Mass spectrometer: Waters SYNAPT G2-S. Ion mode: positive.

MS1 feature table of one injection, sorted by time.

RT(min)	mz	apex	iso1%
9.65	806.1038	7.2e3	-
9.65	718.7863	7.0e3	-
9.65	685.8322	6.8e3	-
9.65	782.1618	6.2e3	-
9.72	724.4509	2.3e4	-
9.72	685.4291	1.9e4	-
9.72	749.4729	1.9e4	46
9.72	799.5072	1.8e4	-
9.72	826.5191	1.8e4	52
9.72	733.4631	1.7e4	-
9.72	693.4410	1.7e4	-
9.72	756.4786	1.7e4	-
9.72	740.4697	1.7e4	64
9.72	712.4454	1.7e4	53
9.72	777.5001	1.6e4	78
9.72	766.4952	1.6e4	66
9.72	816.5187	1.6e4	-
9.72	718.4506	1.6e4	-
9.72	676.4327	1.6e4	-
9.72	684.4274	1.6e4	-
9.72	719.4588	1.5e4	-
9.72	735.4595	1.4e4	-
9.72	773.4880	1.4e4	58
9.72	791.4990	1.3e4	-
9.72	819.5145	1.3e4	-
9.72	754.4837	1.3e4	-
9.72	740.8722	1.3e4	-
9.72	708.9462	1.3e4	-
9.72	682.4419	1.2e4	-
9.72	765.4781	1.2e4	-
9.72	647.4081	1.1e4	-
9.72	835.5237	1.1e4	-
9.72	770.0898	1.1e4	-
9.72	837.5263	1.1e4	-
9.72	747.9739	9.7e3	-
9.72	732.8583	9.0e3	-
9.72	789.4903	9.0e3	-
9.72	778.8951	8.5e3	-
9.72	722.2735	7.8e3	-
9.72	705.1038	7.3e3	-
9.72	793.0008	7.3e3	-
9.72	707.9568	7.2e3	-
9.72	820.5307	7.2e3	-
9.72	696.4516	6.9e3	-
9.72	726.2614	6.8e3	-
9.72	774.2824	6.3e3	-
9.78	761.4805	1.7e4	75
9.78	726.4617	1.5e4	-
9.78	755.4755	1.5e4	50
9.78	744.4675	1.5e4	-
9.78	714.4536	1.5e4	-
9.78	743.4763	1.4e4	-
9.78	828.5281	1.4e4	-
9.78	783.5002	1.4e4	-
9.78	757.4855	1.4e4	69
9.78	807.5099	1.3e4	-
9.78	769.4938	1.3e4	-
9.78	677.4244	1.1e4	-
9.78	849.5399	1.1e4	-
9.78	739.4509	1.1e4	-
9.78	803.5042	1.1e4	-
9.78	846.5371	1.1e4	-
9.78	839.5387	9.5e3	-
9.78	724.0509	9.3e3	-
9.78	743.8730	8.8e3	-
9.78	848.5325	8.4e3	-
9.78	764.4714	7.9e3	-
9.86	804.5482	2.8e4	-
9.86	781.4970	1.8e4	-
9.86	760.4811	1.5e4	-
9.86	771.4918	1.4e4	-
9.86	734.4692	1.4e4	-
9.86	720.4621	1.3e4	49
9.86	820.5181	1.2e4	83
9.86	802.5116	1.2e4	-
9.86	830.5326	1.2e4	84
9.86	736.4593	1.2e4	-
9.86	794.4961	1.1e4	-
9.86	704.4562	1.0e4	-
9.86	848.5401	1.0e4	-
9.86	829.5135	8.2e3	-
9.86	703.9451	7.7e3	-
9.86	791.4887	7.5e3	-
9.86	170.0968	7.3e3	-
9.86	792.3155	6.5e3	-
9.93	782.5672	3.2e4	48
9.93	697.4345	1.9e4	-
9.93	775.4900	1.5e4	-
9.93	747.4711	1.5e4	-
9.93	715.4441	1.4e4	-
9.93	668.4148	1.4e4	-
9.93	678.4363	1.2e4	-
9.93	844.5320	1.1e4	-
9.93	664.9195	9.9e3	-
9.93	642.4048	9.8e3	-
9.93	727.2548	9.4e3	-
9.93	655.4132	9.3e3	-
9.93	649.4140	8.4e3	-
9.93	718.9573	8.3e3	-
9.93	792.5098	8.1e3	-
